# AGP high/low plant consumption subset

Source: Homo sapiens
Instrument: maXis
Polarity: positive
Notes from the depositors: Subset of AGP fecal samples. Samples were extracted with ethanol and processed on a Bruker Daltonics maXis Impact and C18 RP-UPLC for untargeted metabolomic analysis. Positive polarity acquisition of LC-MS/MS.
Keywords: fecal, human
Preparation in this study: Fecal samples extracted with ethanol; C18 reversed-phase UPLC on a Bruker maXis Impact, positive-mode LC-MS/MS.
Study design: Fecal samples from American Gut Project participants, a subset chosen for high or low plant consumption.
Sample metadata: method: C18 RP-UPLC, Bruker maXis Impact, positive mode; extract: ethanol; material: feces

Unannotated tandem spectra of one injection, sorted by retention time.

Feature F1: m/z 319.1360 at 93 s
strong (>30%): 319.136
medium (5-30%): 100.077 132.106 137.966 159.092 179.988 229.039 254.834 274.006 277.944 284.057 301.118 303.143 317.028 317.120 317.207
weak (<5%): 79.049 84.078 95.085 102.052 110.024 118.086 121.084 155.079 164.997 174.093 181.003 187.036 191.022 192.906 200.004 219.132 227.000 254.990 299.257 309.665

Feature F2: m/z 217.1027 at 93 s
strong (>30%): 144.080 217.104
medium (5-30%): 93.072 120.957 130.066 147.064 148.074 166.006 172.131 191.071 194.080 196.021 211.016 211.912

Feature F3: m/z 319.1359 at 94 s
strong (>30%): 319.135
medium (5-30%): 86.095 175.104 317.206
weak (<5%): 91.053 105.033 118.061 126.058 132.998 136.068 142.086 146.058 153.100 157.135 173.122 199.173 213.151 217.127 221.071 234.083 246.056 247.073 263.967 266.907 269.041 274.882 278.246 289.020 291.121 294.973 296.019 298.207 301.125 302.112 317.110 317.149

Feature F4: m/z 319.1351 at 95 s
strong (>30%): 319.137
medium (5-30%): 122.057 128.068 145.066 161.097 162.052 186.039 204.997 224.011 255.220 286.909
weak (<5%): 112.112 148.983 159.086 179.122 183.017 187.983 189.007 199.039 205.988 207.118 210.096 211.088 213.106 217.045 219.026 224.981 231.141 232.012 233.015 257.925 273.123 282.070 291.859 297.016 316.833

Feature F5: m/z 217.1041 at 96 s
strong (>30%): 217.105
medium (5-30%): 113.962 118.087 142.086 144.079 147.003 148.985 149.056 151.942 154.120 154.991 158.924 172.065 177.973 180.121 187.143 192.009

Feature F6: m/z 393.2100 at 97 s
strong (>30%): 393.209
medium (5-30%): 329.173 347.190 355.189
weak (<5%): 81.072 88.037 116.073 120.078 143.139 149.024 155.109 166.039 195.039 201.107 213.108 227.041 227.206 230.067 232.108 241.152 243.174 244.116 263.088 264.075 309.182 311.169 325.144 337.183 338.807 339.213 348.195 355.155 355.877 365.196 391.099 391.210

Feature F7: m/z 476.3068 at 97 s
strong (>30%): 89.057 133.084 177.112 459.288
medium (5-30%): 134.085 141.051 151.028 169.094 175.092 207.033 210.017 211.061 217.099 247.930 263.018 265.176 279.107 287.001 305.190 317.130 319.143 320.077 332.144 339.218 341.234 354.191 357.221 357.424 358.109 358.227 362.433 373.869 378.994 417.291 441.186 453.200

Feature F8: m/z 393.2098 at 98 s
strong (>30%): 393.210
medium (5-30%): 149.024 230.137 347.183
weak (<5%): 84.045 143.115 144.082 188.118 202.074 212.026 213.110 219.063 258.136 263.136 285.971 299.159 307.165 309.177 310.183 319.068 337.049 339.156 348.195 348.997 352.193 355.180 356.189 357.190 366.214 368.216 370.210 371.195 373.192 376.202 391.204 391.276

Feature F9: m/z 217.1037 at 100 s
strong (>30%): 144.082 217.105
medium (5-30%): 84.957 113.966 114.105 148.093 169.957 198.193 208.917 215.123

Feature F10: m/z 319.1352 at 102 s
strong (>30%): 319.136
medium (5-30%): 115.052 119.087 136.069 176.950 201.139 217.125 230.068 241.954 256.980 303.134 304.141 313.064 317.127 317.152
weak (<5%): 86.058 106.063 118.065 139.039 165.979 176.996 177.013 184.077 185.104 205.015 211.050 233.065 255.238 255.987 257.199 259.122 265.246 285.900 291.083 300.134 301.249

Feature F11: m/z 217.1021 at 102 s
strong (>30%): 217.104
medium (5-30%): 84.082 86.095 101.021 107.048 119.001 129.101 132.998 144.082 154.126 157.986 169.953 170.967 175.974 179.056 183.020

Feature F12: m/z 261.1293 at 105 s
strong (>30%): 261.127
medium (5-30%): 86.094 97.027 104.054 119.913 121.061 128.043 128.996 129.051 130.063 130.087 132.107 160.075 168.922 171.112 180.021 181.062 190.995 192.908 194.950 198.183 225.065 226.153 236.888 237.018 241.112 243.105 254.883 259.113
weak (<5%): 101.003 259.014

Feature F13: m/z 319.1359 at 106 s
strong (>30%): 319.133
medium (5-30%): 79.054 110.069 133.099 146.097 147.117 149.010 151.043 177.020 178.027 182.105 186.106 187.027 198.036 227.081 230.881 236.979 261.137 262.867 267.996 289.066 294.180 297.893 303.143 314.926
weak (<5%): 131.090 177.096 217.103 225.065 229.091 255.095 259.096 272.149 274.132 294.127 300.217

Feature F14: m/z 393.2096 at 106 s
strong (>30%): 393.211
medium (5-30%): 230.138 337.177 347.189 355.183 365.195 373.197 391.209
weak (<5%): 110.093 113.022 137.099 149.019 153.115 165.105 176.993 189.018 193.038 199.010 231.143 249.143 255.075 273.018 287.072 304.796 308.172 310.854 319.223 329.023 329.181 355.141 356.212 357.196 358.116 359.245 360.873 374.169

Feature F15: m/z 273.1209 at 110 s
strong (>30%): 118.940 171.040 205.017 251.024
medium (5-30%): 86.098 101.979 112.121 113.967 116.944 122.059 122.971 124.975 128.934 135.012 143.014 143.082 146.961 150.060 150.970 161.026 162.970 172.034 176.969 177.022 181.040 199.068 201.164 202.081 202.992 203.023 223.027 231.010 247.109 254.098 263.079 271.174

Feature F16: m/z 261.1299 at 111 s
strong (>30%): 261.129
medium (5-30%): 81.065 83.974 84.043 84.081 86.095 109.074 130.082 131.101 146.156 171.093 177.161 189.071 189.093 201.086 207.177 236.994 243.105 259.119

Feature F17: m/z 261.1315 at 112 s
strong (>30%): 261.128
medium (5-30%): 84.080 105.067 115.052 126.083 145.068 154.120 161.996 167.017 169.055 177.017 184.938 190.956 192.973 196.061 196.114 197.129 200.126 200.930 202.085 217.102 218.131 219.154 223.110 226.106 226.139 229.146 243.116 244.088 258.183

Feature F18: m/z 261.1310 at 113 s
strong (>30%): 261.131
medium (5-30%): 130.087 132.099 213.125
weak (<5%): 85.083 88.949 101.080 129.109 138.054 142.154 158.912 175.074 182.058 188.063 189.128 196.010 196.939 199.176 201.098 202.109 207.976 208.063 219.003 225.127 239.042 253.048 255.913 259.163

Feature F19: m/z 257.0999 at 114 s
strong (>30%): 257.102
medium (5-30%): 84.078 121.085 130.932 135.119 149.127 153.031 162.967 176.078 188.926 189.040 197.175 201.862 201.957 203.933 211.028 235.051 245.147 252.948

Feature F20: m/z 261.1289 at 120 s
strong (>30%): 261.126
medium (5-30%): 84.079 87.095 95.083 114.087 116.075 137.025 149.056 157.046 159.068 179.907 192.971 195.953 199.067 206.057 216.105 218.063 226.118 243.116 243.129 244.040

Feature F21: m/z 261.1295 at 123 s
strong (>30%): 261.129
medium (5-30%): 84.006 84.080 91.054 130.087 160.905 165.004 166.047 172.043 182.060 200.068 202.115 207.072 218.939 236.945 237.063 243.116

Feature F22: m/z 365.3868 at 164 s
strong (>30%): 156.179 183.197
medium (5-30%): 157.183 184.200
weak (<5%): 85.086 100.102 133.117 363.264

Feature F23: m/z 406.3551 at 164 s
strong (>30%): 89.082 133.120
medium (5-30%): 80.074 87.066 102.094 107.098 111.102 124.113 146.131 155.141 177.158 344.316
weak (<5%): 81.056 84.102 95.109 113.121 115.105 134.126 140.115 142.131 144.113 166.129 175.143 178.161 188.134 203.122 221.197 223.195 261.235 262.176 265.241 275.091 277.172 295.185 303.223 403.820

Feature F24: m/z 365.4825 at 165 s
strong (>30%): 85.108 87.087 89.105 100.126 107.126 120.140 134.154 136.147 138.168 145.176 158.165 173.175 183.211 189.143 191.173 199.229 199.248 201.221 211.217 214.196 216.188 216.264 243.243 251.209 256.237 268.160 279.239 289.322 306.312 320.293 325.381 331.338 333.371 363.350 363.382
medium (5-30%): 116.118

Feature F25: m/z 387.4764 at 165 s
strong (>30%): 205.238
medium (5-30%): 89.106 133.154 178.213 206.242
weak (<5%): 80.094 81.114 90.111 91.113 103.093 105.124 124.146 140.150 146.173 165.099 166.173 175.189 177.203 179.211 181.198 196.234 199.169 202.197 226.228 229.253 243.208 256.210 268.327 298.293 301.878 325.331 327.304 344.405 362.419 371.423 385.476

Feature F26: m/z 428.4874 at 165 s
strong (>30%): 89.106 133.155 177.204
medium (5-30%): 80.096 87.089 102.121 124.147 131.138 134.159 146.172 155.180 164.190 425.947
weak (<5%): 88.091 90.110 101.110 103.092 107.126 117.152 135.172 162.177 166.177 167.171 168.198 175.187 178.211 192.179 221.253 246.287 264.270 265.300 283.330 284.327 327.294 337.349 426.454

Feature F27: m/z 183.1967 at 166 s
strong (>30%): 156.179 183.195
medium (5-30%): 85.087 157.181
weak (<5%): 81.089 97.996 113.992 164.825

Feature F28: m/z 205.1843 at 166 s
strong (>30%): 178.165 205.184
medium (5-30%): 196.179
weak (<5%): 129.118 132.086 143.107 156.178

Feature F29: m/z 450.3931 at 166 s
strong (>30%): 89.082 133.119 177.158
medium (5-30%): 80.075 87.065 102.094 111.101 124.113 131.105 146.132 155.139 166.134 447.856
weak (<5%): 90.086 103.099 107.096 116.102 129.098 134.125 142.127 164.146 168.152 175.142 183.121 190.172 199.141 199.179 221.197 283.250 292.193 327.295 371.326 447.355 448.349 448.386 448.864

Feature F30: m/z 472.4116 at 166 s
strong (>30%): 89.082 133.120 177.158
medium (5-30%): 80.075 87.066 102.092 103.065 124.113 134.125 146.133 155.139 188.151 221.193
weak (<5%): 81.091 90.085 107.100 111.102 113.088 117.119 120.109 131.103 144.118 164.149 166.133 168.152 175.151 178.162 193.158 199.178 210.167 239.211 274.164 469.377 469.870 470.336 470.370

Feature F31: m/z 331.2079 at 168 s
strong (>30%): 331.210
medium (5-30%): 89.057 109.101 110.849 114.055 116.069 117.057 124.078 130.065 131.073 133.090 139.038 144.077 149.056 152.054 164.103 168.140 173.100 174.079 178.091 179.073 183.072 191.076 200.070 206.109 211.123 231.073 242.106 249.067 272.138 277.079 283.174 295.096 312.181 329.151 329.200

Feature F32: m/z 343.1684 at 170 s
strong (>30%): 343.169
medium (5-30%): 86.099 120.081 133.101 136.038 151.956 153.093 157.116 158.108 196.121 221.140 225.146 269.127 332.194 341.189
weak (<5%): 87.041 122.097 125.082 131.071 147.077 152.085 165.135 171.026 212.114 214.185 228.019 237.079 254.091 255.134 255.185 268.144 296.093 296.699 306.108 315.194 316.071

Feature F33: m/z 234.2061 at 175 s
strong (>30%): 234.208
medium (5-30%): 82.070 115.076 115.977 121.065 133.008 145.064 171.074 173.148 175.118 186.184 188.029 191.130 200.106 231.089
weak (<5%): 79.056 88.072 140.114 188.108 216.190

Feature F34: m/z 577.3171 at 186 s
strong (>30%): 577.319
medium (5-30%): 89.058 102.064 121.029 124.080 131.069 133.082 146.094 160.114 168.104 177.108 188.069 221.133 241.153 301.215 353.110 373.148 375.166 575.187 575.301
weak (<5%): 106.066 110.105 123.045 134.093 151.107 155.103 199.118 207.060 211.113 254.151 261.127 334.280 381.214 531.316 562.220 574.337

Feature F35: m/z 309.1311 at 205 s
strong (>30%): 249.110 249.141 309.131
medium (5-30%): 79.052 82.066 107.087 116.990 125.092 133.068 137.056 152.088 169.157 173.053 180.034 185.015 186.095 189.130 191.038 191.090 195.027 195.141 206.138 209.110 209.191 215.064 215.131 215.217 218.178 223.957 250.104 262.196 277.118 305.169 307.151 307.191 307.241

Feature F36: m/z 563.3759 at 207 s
strong (>30%): 563.377
medium (5-30%): 561.325
weak (<5%): 80.054 81.068 87.044 89.058 102.068 109.100 113.063 124.079 133.063 133.087 144.078 149.116 152.111 157.101 159.120 163.072 163.148 168.112 173.117 177.114 183.139 188.105 197.101 210.112 239.150 245.179 247.135 258.128 303.681 359.156 383.121 425.940 429.134 561.133

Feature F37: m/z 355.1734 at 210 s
strong (>30%): 355.174
medium (5-30%): 79.054 83.044 83.084 85.064 99.115 107.048 133.082 145.099 151.152 157.087 157.100 165.089 169.082 185.026 186.032 189.069 217.168 223.225 236.135 242.108 243.126 245.109 249.046 263.106 267.111 274.952 293.159 293.235 295.149 303.701 307.145 353.130 353.158 353.220 353.262

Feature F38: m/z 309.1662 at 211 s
strong (>30%): 167.144 307.157 309.169
medium (5-30%): 83.084 87.045 95.086 115.967 121.030 121.093 127.085 130.995 133.092 147.054 149.134 150.133 158.065 159.080 173.070 177.075 191.090 193.148 199.126 222.895 228.183 238.137 243.048 246.180 247.137 249.148 250.119 250.147 275.208 290.178 292.200 301.183 307.232

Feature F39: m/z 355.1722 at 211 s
strong (>30%): 353.194 353.225 355.171
medium (5-30%): 84.082 93.067 95.085 97.063 109.102 114.052 119.087 133.087 135.083 140.137 143.083 149.031 157.092 170.074 181.025 187.044 189.040 192.155 211.115 217.110 238.182 241.171 272.044 276.238 294.248 299.139 303.913 320.271 335.271 336.198 339.204 347.985 353.115

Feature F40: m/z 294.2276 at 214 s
strong (>30%): 171.138
medium (5-30%): 117.071 172.141
weak (<5%): 79.054 81.071 89.078 95.011 95.086 109.103 133.104 137.058 137.106 143.085 148.083 151.100 152.113 159.087 164.066 169.109 175.144 179.139 192.082 195.131 198.152 202.117 208.079 224.125 233.111 235.128 249.178 266.178 266.931 275.162 275.192 277.224 292.695
